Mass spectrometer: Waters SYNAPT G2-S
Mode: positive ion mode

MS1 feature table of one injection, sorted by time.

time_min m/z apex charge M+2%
4.38 272.956 2.2e2 - -
4.39 208.984 6.3e2 - -
4.39 296.904 5.5e2 - -
4.39 224.935 5.2e2 - -
4.39 210.992 5.2e2 - -
4.39 367.157 3.7e2 - -
4.39 158.962 3.5e2 - -
4.39 272.136 3.0e2 - -
4.39 212.037 2.8e2 - -
4.42 334.838 9.5e2 - -
4.42 154.984 3.4e2 - -
4.42 305.949 2.6e2 - -
4.44 180.983 3.0e2 - -
4.44 286.129 2.8e2 - -
4.44 401.239 2.5e2 - -
4.44 388.919 2.3e2 - -
4.46 366.927 5.5e2 - -
4.46 256.930 4.4e2 - -
4.46 367.886 4.3e2 - -
4.46 212.970 4.2e2 - -
4.46 244.938 3.9e2 - -
4.46 344.829 2.6e2 - -
4.46 158.966 2.3e2 - -
4.46 276.941 2.2e2 - -
4.47 258.888 6.0e2 - -
4.47 324.882 4.9e2 - -
4.47 144.036 4.7e2 - -
4.47 236.985 4.2e2 - -
4.47 283.931 3.9e2 - -
4.47 294.886 3.8e2 - -
4.47 302.890 2.8e2 - -
4.47 210.912 2.6e2 - -
4.47 115.980 2.6e2 - -
4.47 152.949 2.2e2 - -
4.49 331.211 6.0e2 - -
4.49 131.003 5.4e2 - -
4.49 264.981 4.1e2 - -
4.49 308.896 4.0e2 - -
4.49 141.984 3.5e2 - -
4.49 192.940 3.1e2 - -
4.49 116.029 2.9e2 - -
4.49 140.957 2.1e2 - -
4.51 356.946 2.6e2 - -
4.51 199.180 2.5e2 - -
4.52 354.866 6.2e2 - -
4.52 168.958 4.9e2 - -
4.52 382.862 3.2e2 - -
4.52 232.919 2.3e2 - -
4.52 328.879 2.3e2 - -
4.52 318.932 2.0e2 - -
4.52 335.171 1.9e2 - -
4.52 208.134 1.8e2 - -
4.54 226.926 7.1e2 - -
4.54 100.933 5.9e2 - -
4.54 359.892 4.1e2 - -
4.54 270.965 3.7e2 - -
4.54 237.926 3.3e2 - -
4.54 287.889 3.1e2 - -
4.54 187.055 2.9e2 - -
4.54 314.894 1.6e2 - -
4.56 304.904 8.5e2 - -
4.56 298.902 7.1e2 - -
4.56 181.170 4.8e2 - -
4.56 278.906 4.4e2 - -
4.56 317.048 3.3e2 - -
4.56 250.181 3.2e2 - -
4.56 243.028 3.2e2 - -
4.56 289.935 2.9e2 - -
4.56 195.954 2.4e2 - -
4.56 292.894 2.3e2 - -
4.56 195.151 2.1e2 - -
4.56 220.937 2.1e2 - -
4.58 295.887 3.1e2 - -
4.58 426.906 2.9e2 - -
4.59 132.004 4.1e2 - -
4.59 258.930 3.5e2 - -
4.59 344.863 3.1e2 - -
4.59 386.824 2.1e2 - -
4.61 254.926 8.0e2 - -
4.61 143.919 2.7e2 - -
4.61 219.027 2.2e2 - -
4.61 236.923 2.1e2 - -
4.61 285.150 1.8e2 - -
4.61 432.848 1.6e2 - -
4.63 218.978 5.8e2 - -
4.63 410.860 3.4e2 - -
4.63 228.197 3.0e2 - -
4.63 357.213 2.0e2 - -
4.64 248.939 6.2e2 - -
4.64 298.089 4.5e2 - -
4.64 340.930 4.3e2 - -
4.64 171.150 3.6e2 - -
4.64 212.971 3.5e2 - -
4.64 401.239 2.6e2 - -
4.64 280.938 2.3e2 - -
4.64 314.112 1.7e2 - -
4.66 269.891 3.4e2 - -
4.66 223.965 3.0e2 - -
4.66 300.938 3.0e2 - -
4.66 108.961 2.7e2 - -
